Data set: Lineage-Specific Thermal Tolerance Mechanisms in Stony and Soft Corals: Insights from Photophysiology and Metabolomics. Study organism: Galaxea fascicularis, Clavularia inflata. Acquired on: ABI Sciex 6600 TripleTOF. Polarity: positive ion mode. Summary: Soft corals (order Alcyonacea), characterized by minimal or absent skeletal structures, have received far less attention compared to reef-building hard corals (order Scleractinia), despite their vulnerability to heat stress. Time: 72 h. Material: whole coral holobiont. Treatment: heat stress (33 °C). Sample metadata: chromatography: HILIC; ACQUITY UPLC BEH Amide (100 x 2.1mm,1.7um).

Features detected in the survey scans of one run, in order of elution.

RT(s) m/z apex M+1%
67 130.061 1.2e6 -
67 535.289 1.0e6 -
67 229.195 1.0e6 -
67 212.093 9.4e5 -
67 225.113 8.2e5 -
68 123.055 4.1e6 -
68 421.308 3.5e6 -
68 359.220 1.9e6 -
68 276.269 1.2e6 -
68 553.389 9.3e5 -
68 253.195 9.0e5 -
68 887.554 9.0e5 -
68 438.334 3.8e6 24
68 451.329 3.3e6 -
68 398.326 2.9e6 30
68 180.069 2.4e6 -
68 460.269 1.5e6 -
68 780.635 1.5e6 -
68 799.562 1.1e6 -
68 465.346 1.1e6 -
68 757.581 1.0e6 -
69 155.010 1.1e7 -
69 429.274 8.1e6 27
69 378.166 4.2e6 26
69 410.303 3.9e6 -
69 813.576 3.9e6 37
69 548.504 2.8e6 -
69 448.319 2.0e6 -
69 363.253 1.6e6 -
69 158.081 1.5e6 -
69 451.256 1.4e6 -
69 728.568 1.2e6 -
69 293.161 1.2e6 -
69 806.609 1.2e6 -
69 445.248 1.1e6 -
69 665.266 8.9e5 -
70 710.557 9.7e6 58
70 374.363 5.1e6 23
70 396.287 3.4e6 19
70 96.956 3.4e6 -
70 88.514 3.1e6 -
70 208.064 2.5e6 -
70 401.243 2.0e6 -
70 289.180 1.7e6 -
70 415.258 1.7e6 -
70 601.520 1.6e6 -
70 416.279 1.3e6 -
70 316.321 1.2e6 -
70 520.509 9.3e5 -
70 227.104 8.4e5 -
70 879.572 6.0e6 40
70 222.080 1.7e6 -
70 311.222 1.4e6 -
70 194.154 1.2e6 -
70 587.503 1.2e6 -
71 593.276 5.8e6 39
71 577.450 5.0e6 -
71 377.269 2.6e6 -
71 521.456 1.8e6 -
71 178.109 1.7e6 -
71 523.472 1.7e6 -
71 539.288 1.6e6 -
71 460.327 1.2e6 -
71 787.464 1.0e6 -
71 590.463 9.8e5 -
71 812.553 8.7e5 -
72 696.541 3.2e6 55
72 306.134 2.7e6 -
72 355.150 1.8e6 -
72 785.527 1.6e6 -
72 534.488 1.3e6 -
72 399.140 1.2e6 -
72 598.429 9.1e6 36
72 290.211 6.1e6 23
72 164.093 3.3e6 -
72 614.403 1.1e6 -
72 215.129 1.1e6 -
72 364.263 8.5e5 -
73 576.447 1.3e7 -
73 346.331 9.1e6 21
73 112.062 3.1e6 -
73 508.327 1.6e6 -
73 786.626 1.6e6 -
73 288.290 1.2e6 -
74 394.259 2.8e6 -
74 97.068 2.6e6 -
74 785.616 1.9e6 -
74 578.453 1.6e6 -
74 760.608 4.0e6 56
74 876.615 1.4e6 -
74 189.088 1.0e6 -
74 179.093 8.6e5 -
74 175.123 8.2e5 -
75 584.414 3.0e6 -
75 160.087 2.7e6 -
75 126.103 1.7e6 -
75 239.149 1.4e6 -
75 153.113 1.4e6 -
75 203.129 1.2e6 -
76 256.263 7.3e6 18
76 758.593 4.4e6 46
76 85.040 3.5e6 -
76 85.076 3.4e6 -
76 277.180 3.0e6 -
76 272.258 1.9e6 -
76 126.091 1.7e6 -
76 125.090 1.3e6 -
76 190.071 1.1e6 -
76 230.248 1.1e6 -
76 208.169 1.0e6 -
76 98.079 9.6e5 -
76 400.415 1.0e7 25
76 756.584 2.0e6 -
76 390.358 1.6e6 -
76 180.113 1.2e6 -
76 263.237 1.1e6 -
76 157.101 8.3e5 -
76 238.108 8.3e5 -
77 562.431 4.2e6 38
77 764.639 3.0e6 49
77 585.417 1.3e6 -
77 515.319 1.1e6 -
77 300.289 1.1e6 -
77 283.227 1.0e6 -
77 165.139 9.7e5 -
78 784.524 4.0e6 -
78 398.399 1.5e6 -
78 731.565 1.5e6 -
78 564.235 1.4e6 -
78 173.107 1.2e6 -
78 734.593 7.3e6 46
78 732.577 5.9e6 50
78 111.092 5.7e6 -
78 130.086 4.0e6 -
78 108.081 2.9e6 -
78 919.791 2.6e6 58
78 109.028 1.3e6 -
78 75.055 1.3e6 -
78 331.284 1.2e6 -
78 384.383 1.0e6 -
78 165.077 9.9e5 -
79 875.613 6.5e6 -
79 313.273 5.9e6 36
79 782.509 4.5e6 46
79 74.060 3.9e6 -
79 139.087 2.3e6 -
79 586.371 1.9e6 -
79 164.082 1.4e6 -
79 178.097 1.2e6 -
79 542.332 9.6e5 -
80 144.066 7.1e6 -
80 736.607 4.7e6 46
80 370.368 3.6e6 -
80 122.096 2.8e6 -
80 730.562 2.8e6 -
80 213.164 1.3e6 -
80 228.124 1.1e6 -
80 117.070 9.7e5 -
80 190.097 9.3e5 -
80 109.101 9.3e5 -
80 241.119 9.1e5 -
80 550.252 8.6e5 -
80 738.623 2.4e6 56
80 706.561 1.8e6 59
80 711.596 1.6e6 -
80 905.776 1.2e6 -
80 872.493 1.1e6 -
80 990.577 1.0e6 -
80 97.028 9.2e5 -
80 127.039 9.0e5 -
80 283.175 9.0e5 -
81 708.576 1.9e6 42
81 824.653 1.1e6 -
81 177.088 1.1e6 -
81 133.101 9.9e5 -
81 286.310 9.4e5 -
81 227.129 9.1e5 -
81 190.134 8.1e5 -
82 88.956 3.5e6 -
82 891.758 1.6e6 -
82 534.400 1.5e6 -
82 704.546 1.3e6 -
82 103.050 1.2e6 -
82 826.618 1.1e6 -
82 240.124 1.1e6 -
82 326.342 8.8e5 -
82 108.056 5.4e6 -
82 710.593 3.3e6 -
82 177.113 2.5e6 -
82 215.104 1.2e6 -
82 225.113 1.0e6 -
82 858.588 8.6e5 -
83 98.071 1.1e7 -
83 88.625 3.8e6 -
83 73.076 3.5e6 -
83 97.068 2.8e6 -
83 137.107 2.5e6 -
83 209.048 2.5e6 -
83 162.077 2.0e6 -
83 828.550 1.1e6 -
83 179.093 1.1e6 -
83 100.059 8.6e5 -
83 977.524 8.2e5 -
84 974.581 8.4e6 54
84 290.269 7.7e6 17
84 96.956 4.6e6 -
84 137.082 3.1e6 -
84 86.060 2.4e6 -
84 820.620 2.4e6 -
84 838.624 1.7e6 -
84 163.123 1.3e6 -
84 207.138 1.3e6 -
84 712.604 1.1e6 -
84 216.124 1.1e6 -
84 257.226 1.1e6 -
84 334.295 1.0e6 -
84 248.164 1.0e6 -
84 889.603 9.6e5 -
84 152.093 8.9e5 -
84 211.098 8.7e5 -
84 141.102 8.0e5 -
84 110.071 1.2e7 -
84 317.211 7.7e6 20
84 335.222 5.9e6 25
84 138.103 3.7e6 -
84 94.065 3.3e6 -
84 123.067 2.3e6 -
84 166.098 2.0e6 -
84 119.060 1.6e6 -
84 201.113 1.5e6 -
84 88.076 1.4e6 -
84 113.082 1.2e6 -
84 461.301 1.2e6 -
84 822.637 1.1e6 -
85 188.092 1.2e7 10
85 175.087 9.0e6 -
85 784.615 5.9e6 -
85 170.081 3.8e6 -
85 684.577 3.6e6 40
85 796.584 3.3e6 -
85 830.565 2.7e6 62
85 751.549 9.7e5 -
85 216.099 8.6e5 -
86 972.567 7.2e6 63
86 752.563 6.3e6 -
86 89.068 3.7e6 -
86 87.055 3.5e6 -
86 316.321 3.4e6 -
86 810.637 2.7e6 -
86 280.263 2.7e6 -
86 826.599 1.7e6 -
86 158.071 1.6e6 -
86 376.321 1.6e6 -
86 590.515 1.6e6 -
86 556.382 1.4e6 -
86 152.118 1.3e6 -
86 378.166 1.2e6 -
86 149.107 1.2e6 -
86 215.129 1.1e6 -
86 185.132 1.1e6 -
86 212.093 8.5e5 -
86 109.076 8.5e6 -
86 554.493 6.1e6 45
86 656.547 3.7e6 38
86 774.549 3.4e6 51
86 950.581 3.0e6 -
86 821.624 1.3e6 -
86 85.511 1.2e6 -
86 120.081 8.1e5 -
87 834.600 1.1e7 53
87 793.593 3.3e6 -
87 136.112 1.4e6 -
87 175.123 9.3e5 -
88 948.566 6.2e6 -
88 946.551 4.6e6 49
88 753.565 3.1e6 -
88 764.559 2.7e6 53
88 540.478 2.0e6 40
88 359.294 1.9e6 -
88 796.717 1.4e6 -
88 200.118 1.1e6 -
88 558.488 7.4e6 45
88 123.092 6.3e6 -
88 846.585 5.8e6 -
88 836.613 4.9e6 52
88 113.071 3.1e6 -
88 738.549 2.8e6 45
88 242.284 2.4e6 -
88 760.534 1.8e6 -
88 236.164 1.5e6 -
88 954.557 1.4e6 -
88 905.595 1.0e6 -
89 720.541 9.2e6 52
89 792.590 5.8e6 -
89 125.107 2.0e6 -
89 118.061 1.6e6 -
89 375.214 1.3e6 -
89 928.541 1.1e6 -
90 88.625 4.7e6 -
90 85.399 3.3e6 -
90 911.715 2.1e6 -
90 107.060 1.7e6 -
90 750.544 1.6e6 -
90 87.068 1.2e6 -
90 576.498 8.8e5 -
90 299.079 8.8e5 -
90 113.107 8.5e5 -
90 88.514 9.3e6 -
90 828.634 3.5e6 55
90 949.569 3.1e6 -
90 86.957 2.4e6 -
90 826.610 2.3e6 -
90 951.584 1.4e6 87
90 805.554 1.4e6 -
90 858.586 1.4e6 -
90 370.259 1.4e6 -
90 791.575 1.3e6 -
90 956.567 1.1e6 -
90 89.843 8.5e5 -
90 111.075 8.4e5 -
91 847.590 3.4e6 54
91 682.562 1.8e6 54
91 81.045 1.1e6 -
91 344.228 1.0e6 -
91 607.436 9.6e5 -
91 88.290 8.9e5 -
92 767.578 6.0e6 -
92 230.140 2.4e6 -
92 86.952 1.9e6 -
92 811.641 1.8e6 -
92 90.067 1.3e6 -
92 88.737 1.2e6 -
92 930.556 1.2e6 -
92 177.088 1.0e6 -
92 73.040 9.0e5 -
92 636.470 8.4e5 -
92 204.124 8.3e5 -
92 406.352 5.9e6 27
92 821.575 5.2e6 -
92 120.056 3.1e6 -
92 825.609 2.7e6 -
92 174.103 2.5e6 -
92 633.451 1.5e6 -
92 887.553 1.5e6 -
92 334.246 1.0e6 -
92 128.082 9.5e5 -
92 100.087 8.7e5 -
93 771.605 3.7e6 -
93 85.399 3.4e6 -
93 84.064 1.3e6 -
93 86.071 1.3e6 -
93 586.556 8.4e5 -
93 90.179 8.2e5 -
94 87.092 2.0e6 -
94 89.179 2.0e6 -
94 89.619 1.4e6 -
94 979.538 1.2e6 -
94 818.556 1.1e6 -
94 314.277 1.0e6 -
94 780.635 8.1e5 -
94 262.238 5.4e6 -
94 520.508 9.0e5 -
94 227.104 8.7e5 -
95 820.572 9.5e6 -
95 86.952 2.3e6 -
95 635.466 1.7e6 -
95 142.097 1.1e6 -
96 824.604 4.8e6 -
96 275.200 3.4e6 -
96 258.193 2.2e6 -
96 147.067 1.1e6 -
96 98.079 1.1e6 -
96 800.476 9.6e5 -
96 289.180 9.6e5 -
96 190.134 8.9e5 -
96 154.109 8.7e5 -
96 240.124 8.6e5 -
96 126.077 6.9e6 -
96 151.123 2.3e6 -
96 133.076 2.1e6 -
96 260.209 1.3e6 -
96 515.319 1.1e6 -
96 331.284 1.1e6 -
96 89.071 1.0e6 -
97 95.060 8.3e6 -
97 154.123 3.6e6 -
97 531.336 1.7e6 -
97 495.295 1.6e6 -
97 178.134 1.2e6 -
97 306.264 1.0e6 -
97 165.077 1.0e6 -
97 775.479 1.0e6 -
97 133.101 1.0e6 -
97 281.106 9.6e5 -
97 167.093 8.9e5 -
97 536.291 8.3e5 -
97 493.280 3.8e6 41
97 140.082 1.2e6 -
97 542.332 9.5e5 -
98 230.088 2.7e6 -
